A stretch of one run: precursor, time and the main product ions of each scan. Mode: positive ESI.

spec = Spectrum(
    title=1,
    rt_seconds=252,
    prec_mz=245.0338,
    peaks=[(56.9654, 25), (84.9601, 100), (102.9704, 18), (125.9863, 8), (143.9962, 4), (165.9916, 8), (170.9846, 4), (174.9969, 8), (179.9893, 8), (184.0027, 3), (186.9228, 3), (188.0228, 10), (194.0045, 14), (203.0091, 3), (232.9638, 9)]
)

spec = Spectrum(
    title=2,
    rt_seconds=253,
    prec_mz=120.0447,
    peaks=[(74.0606, 7), (92.0497, 8), (102.0917, 100), (120.0445, 11)]
)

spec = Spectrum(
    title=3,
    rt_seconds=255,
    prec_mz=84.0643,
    peaks=[(56.0502, 100), (67.0547, 5)]
)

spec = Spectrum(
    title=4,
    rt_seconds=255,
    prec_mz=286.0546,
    peaks=[(56.9655, 41), (84.9601, 19), (141.0699, 17), (169.0646, 6), (185.0597, 5), (197.0601, 4), (207.0293, 14), (213.0547, 14), (215.0697, 4), (225.0545, 5), (227.0697, 6), (234.9316, 24), (234.9524, 14), (243.0644, 24), (244.9145, 6), (244.9383, 19), (245.0285, 14), (252.9439, 48), (254.0330, 41), (260.9335, 5), (262.9273, 100), (263.0387, 17), (267.9543, 4), (267.9888, 20), (272.0444, 15), (280.9392, 40), (282.0049, 5), (283.0123, 17)]
)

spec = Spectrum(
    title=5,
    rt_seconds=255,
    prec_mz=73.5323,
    peaks=[(56.0502, 100), (57.0342, 30), (63.1375, 6), (71.8269, 14)]
)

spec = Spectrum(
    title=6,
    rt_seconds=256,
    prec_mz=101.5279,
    peaks=[(56.9655, 100), (70.0131, 18), (79.0183, 51), (88.0235, 17)]
)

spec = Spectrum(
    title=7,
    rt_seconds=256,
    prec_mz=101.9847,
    peaks=[(56.9655, 100), (70.0131, 15), (79.0184, 51), (88.0235, 23)]
)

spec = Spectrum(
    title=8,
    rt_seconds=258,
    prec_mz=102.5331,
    peaks=[(56.9655, 100), (70.0132, 14), (79.0184, 48), (88.0236, 22)]
)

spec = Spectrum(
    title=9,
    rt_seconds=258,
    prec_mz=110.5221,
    peaks=[(56.9655, 22), (60.0452, 8), (72.9376, 6), (77.9993, 10), (79.0184, 11), (87.0045, 100), (88.0047, 29), (88.0236, 18), (90.9480, 6), (96.0097, 14), (97.0099, 20), (97.0288, 4), (99.0135, 4)]
)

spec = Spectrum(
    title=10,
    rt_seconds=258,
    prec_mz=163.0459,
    peaks=[(80.9456, 12), (84.9600, 5), (98.9560, 4), (105.0339, 9), (116.9663, 18), (122.0192, 7), (138.0343, 7), (139.9820, 32), (140.0297, 100), (145.0650, 3), (163.0458, 52)]
)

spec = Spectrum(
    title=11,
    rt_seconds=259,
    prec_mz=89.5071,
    peaks=[(61.0291, 33), (70.0661, 4), (72.0449, 8), (72.0814, 100)]
)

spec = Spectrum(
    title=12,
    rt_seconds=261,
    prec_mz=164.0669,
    peaks=[(58.0659, 3), (82.0143, 16), (100.0247, 100), (102.0917, 4), (117.9660, 3), (118.0351, 25), (123.0403, 18), (140.0296, 9), (140.9822, 7), (141.0244, 35), (141.0334, 5), (141.0500, 3)]
)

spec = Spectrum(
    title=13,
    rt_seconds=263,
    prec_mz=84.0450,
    peaks=[(56.0502, 20), (84.0449, 100)]
)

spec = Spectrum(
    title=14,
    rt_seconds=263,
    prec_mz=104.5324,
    peaks=[(58.0658, 9), (60.0816, 7), (60.9584, 100), (61.0404, 5), (72.0094, 6), (81.0148, 35), (90.0200, 19), (97.0079, 9)]
)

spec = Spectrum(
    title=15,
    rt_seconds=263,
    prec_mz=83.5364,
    peaks=[(55.0550, 16), (56.0502, 100), (72.1682, 13), (72.3916, 21), (77.7352, 15)]
)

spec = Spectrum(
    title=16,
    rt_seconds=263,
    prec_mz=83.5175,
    peaks=[(52.0599, 24), (56.0501, 100), (57.9722, 21)]
)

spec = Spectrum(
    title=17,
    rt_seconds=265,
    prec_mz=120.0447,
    peaks=[(73.0354, 5), (97.0083, 8), (102.0916, 100), (120.0445, 20)]
)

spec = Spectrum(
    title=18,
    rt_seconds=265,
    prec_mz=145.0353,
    peaks=[(60.9871, 5), (78.9976, 7), (97.0080, 11), (104.0089, 3), (121.9661, 4), (122.0193, 100), (145.0351, 10)]
)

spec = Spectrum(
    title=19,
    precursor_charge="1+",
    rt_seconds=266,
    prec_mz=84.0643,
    peaks=[(56.0502, 100)]
)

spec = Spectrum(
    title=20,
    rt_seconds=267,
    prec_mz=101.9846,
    peaks=[(56.9655, 100), (70.0131, 13), (79.0184, 47), (88.0236, 24)]
)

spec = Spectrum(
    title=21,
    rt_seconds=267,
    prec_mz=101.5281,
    peaks=[(56.9655, 100), (70.0131, 17), (79.0183, 52), (88.0235, 16)]
)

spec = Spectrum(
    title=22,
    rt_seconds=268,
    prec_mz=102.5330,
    peaks=[(56.9655, 100), (70.0131, 11), (79.0184, 46), (88.0236, 18)]
)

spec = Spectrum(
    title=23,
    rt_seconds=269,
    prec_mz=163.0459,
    peaks=[(80.9455, 9), (84.9602, 7), (105.0338, 33), (107.0859, 3), (116.9663, 17), (122.0190, 6), (135.0806, 5), (138.0342, 7), (139.9820, 30), (140.0297, 100), (163.0458, 51)]
)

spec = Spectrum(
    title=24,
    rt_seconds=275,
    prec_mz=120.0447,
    peaks=[(56.9655, 5), (102.0917, 100), (120.0445, 31)]
)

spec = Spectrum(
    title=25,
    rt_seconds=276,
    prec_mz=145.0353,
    peaks=[(60.9872, 6), (78.9976, 6), (97.0080, 11), (104.0088, 4), (121.9663, 4), (122.0194, 100), (145.0351, 11)]
)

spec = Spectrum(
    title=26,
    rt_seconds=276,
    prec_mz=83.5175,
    peaks=[(56.0501, 100), (64.4878, 21)]
)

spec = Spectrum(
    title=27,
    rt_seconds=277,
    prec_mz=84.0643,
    peaks=[(56.0502, 100)]
)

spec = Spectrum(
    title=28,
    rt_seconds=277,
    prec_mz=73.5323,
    peaks=[(56.0502, 100), (57.0341, 59), (59.8464, 10), (70.9252, 26)]
)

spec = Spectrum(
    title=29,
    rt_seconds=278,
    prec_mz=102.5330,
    peaks=[(56.9655, 100), (70.0132, 9), (79.0184, 34), (88.0235, 20)]
)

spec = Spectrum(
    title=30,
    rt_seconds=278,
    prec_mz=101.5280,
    peaks=[(56.9655, 100), (70.0131, 18), (79.0183, 53), (88.0235, 17)]
)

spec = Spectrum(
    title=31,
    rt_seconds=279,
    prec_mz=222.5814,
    peaks=[(54.0346, 13), (56.9655, 35), (70.9810, 4), (84.9965, 6), (97.9916, 5), (103.0070, 22), (107.9758, 4), (121.0174, 9), (125.9862, 5), (140.0017, 4), (145.0341, 3), (158.0129, 4), (158.9696, 6), (163.0178, 9), (170.0122, 8), (171.9915, 6), (174.9850, 4), (176.9805, 100), (181.0283, 4), (181.9859, 9), (182.0116, 4), (184.0281, 13), (188.0230, 22), (194.9911, 14), (195.0081, 3), (199.9965, 74), (200.0227, 4), (202.0387, 25)]
)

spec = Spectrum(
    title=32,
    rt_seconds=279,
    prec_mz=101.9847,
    peaks=[(56.9655, 100), (70.0132, 15), (79.0184, 47), (88.0236, 23)]
)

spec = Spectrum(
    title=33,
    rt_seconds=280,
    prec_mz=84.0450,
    peaks=[(55.0549, 1), (56.0502, 21), (84.0449, 100)]
)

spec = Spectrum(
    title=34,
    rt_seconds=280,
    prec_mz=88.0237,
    peaks=[(60.0451, 9), (69.9644, 42), (70.0657, 100), (71.0134, 24)]
)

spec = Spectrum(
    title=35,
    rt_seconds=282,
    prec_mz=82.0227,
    peaks=[(56.9655, 100), (67.5105, 13), (71.0526, 11)]
)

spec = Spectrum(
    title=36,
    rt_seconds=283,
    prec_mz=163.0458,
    peaks=[(56.9655, 10), (80.9455, 8), (84.9602, 4), (105.0338, 7), (116.9665, 12), (122.0194, 7), (138.0341, 8), (139.9822, 24), (140.0298, 100), (163.0457, 56)]
)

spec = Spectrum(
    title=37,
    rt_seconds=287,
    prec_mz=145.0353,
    peaks=[(60.9871, 5), (78.9975, 7), (97.0079, 10), (104.0089, 4), (121.9662, 4), (122.0193, 100), (145.0351, 13)]
)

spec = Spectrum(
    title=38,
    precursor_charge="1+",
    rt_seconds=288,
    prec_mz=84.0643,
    peaks=[(56.0502, 100), (67.0547, 3)]
)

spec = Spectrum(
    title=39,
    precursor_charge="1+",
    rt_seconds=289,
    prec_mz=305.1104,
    peaks=[(56.9655, 31), (84.9604, 22), (112.9185, 5), (123.1166, 7), (167.0134, 5), (187.0416, 6), (205.8668, 5), (221.1083, 6), (254.9122, 6), (282.0633, 6), (287.1992, 10), (291.0709, 7), (305.1100, 100)]
)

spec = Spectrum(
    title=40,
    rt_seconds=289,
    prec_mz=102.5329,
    peaks=[(56.9655, 100), (70.0131, 10), (79.0184, 38), (88.0235, 20)]
)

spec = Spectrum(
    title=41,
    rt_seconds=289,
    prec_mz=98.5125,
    peaks=[(56.9655, 100)]
)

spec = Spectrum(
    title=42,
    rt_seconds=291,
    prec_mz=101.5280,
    peaks=[(56.9655, 100), (70.0131, 17), (79.0183, 53), (88.0235, 18)]
)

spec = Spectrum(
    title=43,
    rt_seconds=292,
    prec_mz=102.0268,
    peaks=[(56.9655, 100), (70.0131, 14), (79.0184, 48), (88.0235, 24)]
)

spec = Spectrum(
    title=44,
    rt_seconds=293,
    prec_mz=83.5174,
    peaks=[(54.4900, 25), (56.0503, 100), (63.4301, 24), (66.2051, 23), (71.7229, 43)]
)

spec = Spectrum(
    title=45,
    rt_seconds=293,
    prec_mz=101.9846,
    peaks=[(56.9655, 100), (70.0131, 15), (79.0184, 51), (88.0235, 21)]
)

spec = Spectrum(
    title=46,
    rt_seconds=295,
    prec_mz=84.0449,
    peaks=[(55.9730, 1), (56.0502, 22), (84.0448, 100)]
)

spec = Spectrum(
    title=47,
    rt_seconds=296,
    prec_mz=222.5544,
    peaks=[(56.9655, 11), (97.9917, 3), (158.9695, 6), (174.9848, 5), (176.9804, 100), (181.9856, 8), (194.9911, 15), (199.9964, 71)]
)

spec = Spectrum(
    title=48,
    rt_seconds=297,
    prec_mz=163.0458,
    peaks=[(80.9456, 8), (84.9602, 3), (105.0336, 5), (116.9665, 11), (122.0189, 5), (138.0342, 7), (139.9821, 20), (140.0297, 100), (163.0457, 51)]
)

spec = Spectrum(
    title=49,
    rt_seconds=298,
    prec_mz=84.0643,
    peaks=[(56.0502, 100), (70.9234, 3), (70.9267, 12)]
)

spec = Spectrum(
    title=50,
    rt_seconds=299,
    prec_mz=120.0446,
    peaks=[(58.0659, 6), (74.0607, 7), (92.0497, 7), (102.0917, 100), (120.0444, 20)]
)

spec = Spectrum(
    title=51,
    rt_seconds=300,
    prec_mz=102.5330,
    peaks=[(56.9655, 100), (70.0132, 11), (79.0183, 39), (88.0236, 15)]
)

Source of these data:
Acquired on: Q Exactive Plus
Sample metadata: state: CA; material: backyard soil; method: C18 reverse phase, positive mode, Q Exactive Plus; setting: city: Ladera Ranch; extract: methanol/dichloromethane/ethyl acetate/acetonitrile 1:1:1:1
Title: Universtiy of Oklahoma USA soils 2019
